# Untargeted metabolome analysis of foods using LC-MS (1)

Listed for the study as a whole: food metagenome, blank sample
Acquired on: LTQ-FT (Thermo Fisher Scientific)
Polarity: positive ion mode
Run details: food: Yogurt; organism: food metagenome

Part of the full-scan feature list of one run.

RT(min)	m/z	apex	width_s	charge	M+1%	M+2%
11.27	627.094	1.6e5	9	1	15	-
11.27	690.512	9.6e4	19	-	-	-
11.27	290.847	9.2e4	9	-	-	-
11.27	711.055	7.6e4	8	-	-	-
11.30	549.002	3.2e5	6	-	-	-
11.30	616.990	2.0e5	5	-	-	-
11.30	533.028	1.9e5	6	-	-	-
11.30	613.785	9.5e4	16	-	-	-
11.32	449.067	2.0e5	5	-	-	-
11.32	843.093	1.3e5	59	-	-	-
11.32	517.012	1.3e5	6	-	-	-
11.32	517.716	1.2e5	63	-	-	-
11.32	614.737	1.2e5	61	-	-	-
11.32	967.414	1.1e5	63	-	-	-
11.32	612.644	9.5e4	61	-	-	-
11.32	561.194	9.5e4	58	-	-	-
11.32	747.086	8.7e4	57	-	-	-
11.32	789.172	8.4e4	11	-	-	-
11.32	748.640	8.3e4	57	-	-	-
11.32	675.747	7.1e4	61	-	-	-
11.32	846.066	6.5e4	30	-	-	-
11.32	481.132	6.5e4	63	-	-	-
11.35	869.277	1.8e5	8	1	36	-
11.35	527.159	1.3e5	16	-	-	-
11.35	964.820	1.3e5	61	-	-	-
11.35	562.949	1.2e5	63	-	-	-
11.35	519.209	1.1e5	58	1	26	-
11.35	690.531	1.1e5	6	-	-	-
11.35	962.240	1.1e5	61	-	-	-
11.35	562.070	1.1e5	58	-	-	-
11.35	750.200	1.0e5	59	-	-	-
11.35	613.808	1.0e5	6	-	-	-
11.35	516.972	9.4e4	59	-	-	-
11.35	1120.607	9.2e4	61	-	-	-
11.35	1124.107	9.1e4	56	-	-	-
11.35	959.674	9.0e4	61	-	-	-
11.35	560.320	8.6e4	58	-	-	-
11.35	677.018	8.0e4	63	-	-	-
11.35	843.156	7.8e4	5	-	-	-
11.35	1127.629	7.7e4	56	-	-	-
11.35	673.218	7.3e4	61	-	-	-
11.35	552.430	6.9e4	5	-	-	-
11.35	563.831	6.7e4	63	-	-	-
11.35	1122.354	6.6e4	56	-	-	-
11.35	1380.997	6.4e4	47	-	-	-
11.35	610.565	6.2e4	61	-	-	-
11.37	690.521	1.2e5	18	-	-	-
11.37	613.799	1.2e5	42	-	-	-
11.37	726.208	1.1e5	8	-	-	-
11.37	1408.438	1.1e5	5	-	-	-
11.37	864.322	6.5e4	6	-	-	-
11.40	404.177	2.5e5	7	-	-	-
11.40	489.193	2.4e5	8	1	22	-
11.40	388.182	2.2e5	7	-	-	-
11.40	475.178	1.1e5	5	-	-	-
11.43	558.180	2.6e5	8	-	-	-
11.43	552.421	7.7e4	18	-	-	-
11.43	394.589	6.2e4	21	-	-	-
11.46	705.187	9.8e4	10	1	29	-
11.46	137.052	6.3e4	5	-	-	-
11.49	258.108	7.7e4	7	-	-	-
11.49	686.261	7.4e4	11	1	28	-
11.49	1027.361	6.2e4	23	1	53	-
11.51	1369.982	1.3e5	20	1	40	-
11.56	344.127	1.6e5	13	1	21	-
11.56	774.290	8.2e4	16	1	33	-
11.56	687.222	7.8e4	28	1	19	-
11.59	462.182	2.2e5	18	1	14	-
11.59	1369.480	9.8e4	20	1	84	27
11.59	789.164	6.6e4	30	-	-	-
11.62	667.207	1.9e5	27	1	26	-
11.62	1009.349	1.5e5	23	1	38	-
11.62	991.339	9.4e4	21	1	41	-
11.62	690.507	9.0e4	13	-	-	-
11.62	613.789	8.5e4	15	-	-	-
11.62	789.148	6.6e4	11	-	-	-
11.65	667.187	9.4e4	30	1	33	-
11.65	384.149	8.4e4	7	-	-	-
11.65	829.284	7.4e4	28	1	37	-
11.67	668.223	1.4e5	32	-	-	-
11.67	686.203	8.2e4	22	-	-	-
11.70	490.177	1.0e5	19	1	18	-
11.70	690.535	8.8e4	12	-	-	-
11.73	344.127	2.5e5	18	-	-	-
11.73	456.183	2.3e5	13	1	22	-
11.73	487.166	1.6e5	30	1	25	-
11.78	847.296	1.4e5	32	-	-	-
11.78	613.807	8.6e4	25	-	-	-
11.82	384.150	1.6e5	36	1	15	-
11.82	690.514	7.3e4	13	-	-	-
11.82	382.083	6.9e4	12	-	-	-
11.87	279.048	2.8e5	17	-	-	-
11.87	644.181	1.2e5	25	1	26	-
11.87	310.113	6.6e4	7	-	-	-
11.90	503.209	1.5e5	13	1	19	-
11.90	783.186	8.3e4	19	1	27	-
11.92	360.150	2.0e5	29	-	-	-
11.98	310.113	1.4e5	12	1	14	-
12.01	664.118	8.1e4	15	1	22	-
12.07	652.230	1.4e5	24	1	25	-
12.12	249.156	9.4e4	11	1	7	-
12.15	310.113	1.2e5	7	1	11	-
12.24	690.186	7.7e4	26	1	21	7
12.39	369.150	6.9e4	14	1	15	-
12.42	337.160	2.3e5	17	1	13	-
12.42	260.053	1.0e5	12	1	6	-
12.47	443.187	2.5e5	14	1	17	-
12.47	602.169	2.4e5	21	1	19	6
12.47	481.143	1.1e5	16	1	15	-
12.50	586.195	2.1e5	23	1	20	-
12.50	465.169	1.1e5	14	1	19	-
12.53	260.053	1.0e5	12	1	10	9
12.59	633.283	2.5e5	12	1	25	4
12.62	501.167	6.4e4	16	1	18	-
12.71	343.123	1.2e5	35	-	-	-
12.83	762.326	9.9e4	11	1	29	5
12.86	545.219	8.1e4	14	1	21	-
13.01	738.150	6.6e4	24	-	-	-
13.34	588.061	1.3e5	16	1	48	-
13.34	504.192	9.7e4	9	1	19	-
13.40	370.171	9.5e4	5	-	-	-
13.43	622.286	1.1e5	8	-	-	-
13.43	690.515	8.2e4	6	-	-	-
13.45	500.747	2.2e5	7	2	40	-
13.45	405.198	1.3e5	7	-	-	-
13.45	277.839	9.3e4	4	-	-	-
13.45	607.010	6.3e4	6	-	-	-
13.45	623.790	6.2e4	6	-	-	-
13.47	746.332	3.2e5	6	1	28	-
13.47	338.169	2.0e5	7	2	39	-
13.47	843.093	1.7e5	9	-	-	-
13.47	613.802	1.7e5	7	-	-	-
13.47	690.526	1.7e5	4	-	-	-
13.47	964.821	1.6e5	9	-	-	-
13.47	614.737	1.6e5	9	-	-	-
13.47	416.256	1.5e5	6	2	32	-
13.47	517.715	1.5e5	9	-	-	-
13.47	554.772	1.4e5	9	2	48	-
13.47	962.240	1.4e5	9	-	-	-
13.47	519.210	1.4e5	9	1	28	-
13.47	562.950	1.4e5	10	-	-	-
13.47	434.224	1.4e5	7	-	-	-
13.47	562.070	1.4e5	9	-	-	-
13.47	967.415	1.4e5	9	-	-	-
13.47	750.201	1.3e5	9	-	-	-
13.47	516.971	1.2e5	9	-	-	-
13.47	612.644	1.2e5	9	-	-	-
13.47	789.168	1.2e5	9	-	-	-
13.47	747.085	1.2e5	9	-	-	-
13.47	552.425	1.1e5	6	-	-	-
13.47	561.193	1.1e5	9	-	-	-
13.47	560.319	1.1e5	9	3	120	-
13.47	1108.537	1.1e5	7	1	57	-
13.47	530.196	1.0e5	6	-	-	-
13.47	1124.107	1.0e5	7	-	-	-
13.47	888.405	1.0e5	6	-	-	-
13.47	677.019	1.0e5	10	-	-	-
13.47	1120.605	9.9e4	9	-	-	-
13.47	590.778	9.9e4	6	2	46	-
13.47	748.640	9.9e4	9	-	-	-
13.47	959.673	9.6e4	9	-	-	-
13.47	610.564	9.2e4	9	-	-	-
13.47	847.063	9.0e4	7	-	-	-
13.47	479.777	8.9e4	7	2	43	-
13.47	396.734	8.9e4	6	-	-	-
13.47	563.832	8.9e4	9	-	-	-
13.47	502.274	8.9e4	7	-	-	-
13.47	1009.469	8.9e4	6	1	56	-
13.47	673.218	8.8e4	9	-	-	-
13.47	1127.630	8.6e4	9	-	-	-
13.47	1021.970	8.5e4	9	-	-	-
13.47	1080.507	8.5e4	6	-	-	-
13.47	675.747	8.4e4	10	-	-	-
13.47	635.289	8.3e4	7	-	-	-
13.47	429.198	8.2e4	7	-	-	-
13.47	481.132	8.0e4	9	-	-	-
13.47	606.001	8.0e4	7	-	-	-
13.47	518.461	8.0e4	9	-	-	-
13.47	1122.353	7.8e4	9	-	-	-
13.47	1380.998	7.8e4	10	-	-	-
13.47	318.166	7.8e4	4	-	-	-
13.47	1051.479	7.8e4	6	-	-	-
13.47	394.592	7.7e4	10	-	-	-
13.47	846.067	7.6e4	9	-	-	-
13.47	839.159	7.3e4	9	-	-	-
13.47	1000.463	7.3e4	7	2	84	-
13.47	613.689	6.9e4	9	-	-	-
13.47	518.835	6.7e4	9	-	-	-
13.47	1104.814	6.5e4	10	-	-	-
13.47	1125.866	6.5e4	10	-	-	-
13.47	874.190	6.4e4	7	-	-	-
13.47	502.205	6.2e4	7	-	-	-
13.47	420.989	6.2e4	7	-	-	-
13.47	520.712	6.2e4	9	-	-	-
13.47	464.211	6.2e4	6	-	-	-
13.47	616.253	6.2e4	9	2	71	-
13.47	524.799	6.1e4	6	-	-	-
13.47	482.740	6.0e4	7	3	92	-
13.50	357.213	2.5e5	7	2	38	-
13.50	1019.453	2.1e5	7	1	46	34
13.50	434.182	2.0e5	7	2	36	-
13.50	254.161	1.6e5	6	-	-	-
13.50	713.419	1.6e5	7	1	44	-
13.50	613.791	1.3e5	10	-	-	-
13.50	690.509	1.3e5	10	-	-	-
13.50	604.329	1.2e5	9	3	75	-
13.50	789.152	1.0e5	12	-	-	-
13.50	1106.485	9.4e4	6	-	-	-
13.50	453.498	9.0e4	7	2	32	-
13.50	453.750	8.7e4	6	-	-	-
13.50	552.411	8.2e4	13	-	-	-
13.50	1380.971	7.7e4	13	-	-	-
13.50	349.867	7.5e4	9	3	60	-
13.50	613.775	6.6e4	10	-	-	-
13.50	424.936	6.5e4	13	-	-	-
13.50	511.152	6.2e4	10	-	-	-
13.52	437.973	2.1e5	12	1	43	-
13.52	391.219	1.0e5	9	-	-	-
13.52	641.821	7.3e4	7	-	-	-
13.52	743.321	7.2e4	9	1	33	-
13.52	332.705	6.8e4	6	-	-	-
13.52	230.990	6.8e4	9	-	-	-
13.52	372.164	6.4e4	10	2	33	-
13.54	357.198	1.0e5	10	3	50	-
13.60	520.273	8.2e4	13	3	88	-
13.63	437.708	6.2e4	13	2	44	-
13.87	707.221	1.4e5	288	1	27	-
13.90	381.079	2.9e5	120	1	10	2
13.94	365.105	7.3e4	65	1	11	-
14.00	218.139	6.1e4	9	1	10	-
14.09	474.218	7.5e4	15	1	18	-
14.22	343.123	1.3e5	47	1	11	3
14.25	588.298	7.2e4	44	1	28	5
14.31	723.194	2.5e5	118	-	-	-
14.34	360.150	2.9e5	99	-	-	-
14.34	343.123	1.3e5	139	1	14	-
14.41	702.265	2.0e5	91	1	23	6
14.53	686.243	8.8e4	167	1	22	-
14.80	474.218	6.0e4	24	1	18	-
18.63	738.150	7.4e4	8	1	23	8
18.69	588.061	6.9e4	7	-	-	-
18.72	437.972	1.5e5	8	1	24	-
18.75	361.062	2.7e5	6	-	-	-
18.75	405.198	1.1e5	6	1	18	-
18.75	300.859	1.0e5	8	3	49	-
18.75	511.151	9.6e4	8	1	15	-
18.75	622.286	7.6e4	6	-	-	-
18.77	318.166	8.0e4	8	-	-	-
18.77	432.734	6.4e4	6	-	-	-
18.80	384.979	7.4e4	6	-	-	-
18.80	463.228	6.8e4	6	-	-	-
18.82	432.186	1.7e5	8	1	15	-
18.88	524.197	1.7e5	12	1	24	2
19.00	474.217	9.9e4	15	1	19	-
19.09	685.238	1.3e5	91	1	26	-
19.16	702.265	7.0e4	110	1	27	-
19.19	360.150	9.5e4	108	-	-	-
19.85	474.217	1.7e5	20	1	17	2
20.63	434.224	6.9e4	21	1	16	2
21.72	478.250	1.3e5	23	1	20	1
21.90	254.161	8.8e4	28	1	11	-
22.64	746.330	7.6e4	22	1	30	7
22.80	277.839	7.6e4	16	3	41	-
23.23	334.167	1.6e5	13	3	37	-
23.23	500.747	1.0e5	13	2	46	-
23.36	502.274	6.3e4	13	2	44	-
23.99	675.329	2.7e5	16	1	24	5
24.44	416.195	6.1e4	14	3	49	-
24.73	616.252	1.0e5	14	2	52	-
25.33	396.734	1.0e5	14	2	40	-
25.87	775.380	2.7e5	121	1	29	-
25.90	554.772	7.4e4	13	2	46	-
25.97	615.274	6.3e4	66	1	25	8
26.51	504.229	1.4e5	20	1	20	2
26.54	734.319	6.9e4	86	-	-	-
27.63	713.418	1.6e5	15	1	31	6
27.68	1019.453	1.1e5	21	1	45	12
27.71	559.751	1.7e5	119	2	48	-
27.82	372.164	1.4e5	16	2	33	-
27.95	677.569	1.0e5	13	1	9	-
27.95	677.318	7.5e4	13	2	102	-
28.01	332.705	1.0e5	14	2	35	-
28.28	467.721	1.3e5	74	2	33	-
28.49	349.867	2.1e5	10	3	42	-
28.49	935.438	1.6e5	78	-	-	-
28.49	524.297	1.1e5	10	2	58	-
28.71	498.788	6.9e4	13	-	-	-
28.71	498.537	6.0e4	14	2	49	-
28.90	449.224	1.4e5	19	3	67	-
29.13	609.275	9.1e4	10	2	59	-
29.24	433.229	1.6e5	17	1	16	-
29.31	602.890	1.3e5	12	-	-	-
29.31	603.091	1.1e5	12	-	-	-
29.31	602.690	7.3e4	14	1	22	-
29.31	753.362	6.4e4	12	2	49	-
29.31	603.291	6.4e4	12	-	-	-
29.34	352.208	1.5e5	12	2	22	-
29.61	615.275	7.6e4	22	1	26	-
29.64	232.154	7.5e4	23	1	12	-
29.68	604.663	8.3e4	9	-	-	-
29.73	428.217	6.7e4	11	3	92	-
29.76	453.750	1.5e5	52	-	-	-
29.79	453.499	1.8e5	18	2	35	-
29.79	604.330	1.6e5	54	3	86	-
29.86	813.340	7.7e4	13	1	37	-
29.89	1069.580	3.1e5	9	1	55	16
29.91	332.687	7.8e4	7	2	35	-
29.91	454.000	7.0e4	29	-	-	-
29.94	657.286	1.2e5	13	1	25	7
30.03	453.499	1.6e5	27	1	5	-
30.03	428.217	9.5e4	39	3	62	-
30.08	815.355	8.4e4	13	1	38	8
30.14	438.226	1.0e5	33	3	62	-
30.14	367.664	9.7e4	9	2	37	-
30.24	446.707	1.3e5	10	2	38	-
30.29	382.186	7.7e4	10	2	26	-
30.29	855.350	7.4e4	39	1	37	-
30.32	926.912	1.8e5	33	2	86	-
30.32	431.693	1.2e5	12	2	38	-
30.34	636.357	1.2e5	30	3	82	-
30.34	396.209	6.2e4	20	-	-	-
30.34	478.022	6.1e4	24	-	-	-
30.39	395.874	1.9e5	22	-	-	-
30.42	664.315	2.8e5	12	1	25	3
30.42	453.499	1.2e5	27	2	47	-
30.45	927.916	9.8e4	30	1	12	-
30.50	990.440	1.3e5	11	1	50	16
30.50	495.723	8.2e4	12	2	36	-
30.52	656.325	1.3e5	48	-	-	-
30.55	478.022	1.4e5	14	-	-	-
30.58	776.362	1.1e5	13	1	35	-
30.58	453.750	8.4e4	14	-	-	-
30.60	934.940	1.3e5	10	1	18	-
30.60	972.396	9.4e4	11	1	36	12
30.63	636.693	2.1e5	17	-	-	-
30.63	521.270	6.5e4	13	-	-	-
30.66	520.262	1.0e5	22	3	76	-
30.68	395.875	2.4e5	18	3	36	-
30.68	780.910	1.7e5	22	1	9	-
30.77	453.750	8.2e4	23	-	-	-
30.82	546.262	1.3e5	10	3	63	-
30.85	558.798	6.2e4	31	-	-	-
30.91	595.557	1.1e5	33	-	-	-
30.94	595.306	1.1e5	24	2	63	-
30.97	367.179	1.8e5	9	2	30	-
31.06	738.753	6.1e4	19	-	-	-
31.08	738.355	7.9e4	19	1	16	-
31.11	738.761	8.8e4	9	-	-	-
31.11	754.861	7.8e4	11	2	63	-
31.14	478.273	2.3e5	35	-	-	-
31.14	503.576	1.4e5	11	3	63	-
31.14	738.560	1.2e5	10	-	-	-
31.14	954.035	1.1e5	25	2	97	-
31.14	705.378	7.2e4	12	1	35	-
31.17	520.608	7.0e4	28	-	-	-
31.20	515.031	1.9e5	35	-	-	-
31.20	697.333	6.3e4	9	2	42	-
31.23	696.331	2.7e5	21	2	65	-
31.23	686.371	8.2e4	19	-	-	-
31.26	556.275	1.0e5	19	2	64	-
31.29	664.313	9.8e4	16	2	61	-
31.31	906.443	7.9e4	10	1	38	-
31.40	546.748	1.8e5	11	2	48	-
31.40	618.277	8.2e4	11	3	82	-
31.44	401.743	7.7e4	11	2	39	-
31.47	636.323	1.9e5	11	2	59	-
31.47	424.551	1.6e5	13	3	63	-
31.47	520.273	6.1e4	25	-	-	-
31.58	618.346	2.2e5	36	1	24	5
31.58	340.684	1.5e5	10	2	33	-
31.61	659.803	8.8e4	13	2	58	-
31.66	340.684	1.4e5	19	2	35	-
31.69	685.371	1.9e5	25	1	26	-
31.71	612.312	1.4e5	9	3	130	-
31.71	562.950	7.7e4	16	-	-	-
31.71	964.821	7.5e4	16	-	-	-
31.71	614.737	7.1e4	16	-	-	-
31.71	395.525	6.1e4	8	3	88	-
31.74	477.520	3.2e5	24	-	-	-
31.74	843.093	8.8e4	14	-	-	-
31.74	690.514	7.8e4	16	-	-	-
31.74	405.234	7.2e4	8	1	22	-
31.74	517.715	7.1e4	16	-	-	-
31.74	593.280	6.5e4	11	2	81	-
31.74	677.018	6.0e4	14	-	-	-
31.77	613.789	7.9e4	14	-	-	-
31.77	395.533	7.6e4	8	3	94	-
31.77	962.240	6.7e4	14	-	-	-
31.79	690.504	6.7e4	18	-	-	-
31.79	631.810	6.1e4	10	2	57	-
31.85	665.336	8.0e4	8	2	66	-
31.88	530.234	1.6e5	17	2	41	-
31.88	451.733	1.6e5	10	2	53	-
31.88	514.781	1.4e5	17	-	-	-
31.91	661.718	2.1e5	7	1	5	-
31.91	661.518	1.9e5	10	-	-	-
31.91	661.919	1.2e5	10	-	-	-
31.91	661.318	1.2e5	10	1	37	-
31.91	826.648	6.4e4	9	2	70	-
31.91	791.379	6.2e4	12	1	30	-
